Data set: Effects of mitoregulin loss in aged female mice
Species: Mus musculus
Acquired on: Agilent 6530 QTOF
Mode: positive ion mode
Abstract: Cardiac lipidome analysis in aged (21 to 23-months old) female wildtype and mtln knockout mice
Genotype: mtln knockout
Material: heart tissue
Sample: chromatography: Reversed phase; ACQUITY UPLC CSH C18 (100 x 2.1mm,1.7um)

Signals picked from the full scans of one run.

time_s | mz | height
700 | 812.881 | 4.3e5
700 | 882.736 | 2.9e5
700 | 896.751 | 8.8e4
700 | 197.081 | 6.9e4
700 | 815.013 | 2.9e4
701 | 817.614 | 4.8e5
701 | 833.586 | 5.7e4
715 | 1515.011 | 4.6e5
715 | 1497.981 | 6.5e4
715 | 1519.967 | 4.4e4
717 | 828.687 | 4.1e4
718 | 687.677 | 5.7e4
718 | 774.782 | 3.6e4
718 | 788.797 | 2.8e4
723 | 966.756 | 3.0e4
727 | 903.665 | 2.7e4
728 | 887.690 | 3.6e4
728 | 1440.991 | 2.9e4
729 | 882.738 | 6.1e5
732 | 1467.011 | 7.2e5
732 | 1449.982 | 1.3e5
732 | 1471.967 | 9.3e4
733 | 942.757 | 1.2e5
735 | 798.677 | 7.7e4
736 | 992.773 | 2.8e5
740 | 1493.021 | 6.6e4
740 | 1517.023 | 1.7e5
740 | 1499.993 | 2.8e4
747 | 923.713 | 3.0e4
749 | 842.725 | 2.6e4
750 | 994.789 | 1.8e5
750 | 999.744 | 3.6e4
750 | 973.729 | 3.4e4
751 | 968.774 | 1.5e5
753 | 868.741 | 8.6e4
754 | 892.741 | 8.4e4
754 | 942.756 | 4.4e4
756 | 918.758 | 1.6e5
757 | 894.759 | 5.5e5
757 | 1469.026 | 3.9e5
757 | 1451.997 | 6.8e4
757 | 899.713 | 4.2e4
757 | 978.850 | 3.5e4
757 | 1473.983 | 3.0e4
757 | 964.828 | 6.6e4
760 | 1014.851 | 6.6e4
761 | 880.723 | 1.5e6
761 | 944.776 | 1.1e6
761 | 950.786 | 1.4e5
761 | 949.730 | 9.5e4
761 | 863.694 | 7.4e4
761 | 1028.866 | 4.5e4
761 | 1495.040 | 4.4e4
761 | 965.703 | 2.8e4
762 | 885.677 | 7.6e4
764 | 996.801 | 8.5e4
765 | 968.775 | 2.6e5
766 | 970.787 | 1.9e5
766 | 973.742 | 3.5e4
767 | 994.790 | 1.6e5
767 | 975.742 | 2.8e4
769 | 792.707 | 2.6e4
772 | 818.721 | 7.2e4
774 | 951.740 | 8.3e4
774 | 1030.875 | 4.3e4
774 | 967.711 | 2.6e4
774 | 946.785 | 7.0e5
774 | 925.724 | 6.2e4
774 | 1016.860 | 5.9e4
774 | 1004.860 | 3.4e4
775 | 920.770 | 5.6e5
775 | 990.846 | 4.9e4
777 | 849.693 | 2.7e4
777 | 844.740 | 3.2e5
777 | 914.816 | 4.7e4
777 | 928.830 | 3.2e4
779 | 970.788 | 3.4e5
779 | 944.771 | 1.8e5
779 | 975.748 | 2.7e4
780 | 870.751 | 6.7e5
780 | 996.802 | 1.9e5
780 | 1471.030 | 8.7e4
780 | 940.828 | 8.2e4
780 | 954.842 | 5.4e4
780 | 875.711 | 4.7e4
780 | 700.628 | 4.6e4
781 | 870.761 | 6.3e5
782 | 868.740 | 7.4e4
784 | 894.756 | 2.2e5
784 | 899.011 | 3.3e4
784 | 896.773 | 3.4e6
784 | 966.851 | 4.2e5
784 | 980.866 | 2.7e5
784 | 954.852 | 4.9e4
784 | 917.700 | 4.6e4
785 | 901.733 | 1.7e5
786 | 952.825 | 2.9e4
789 | 920.773 | 1.9e6
789 | 925.735 | 9.6e4
789 | 990.849 | 1.8e5
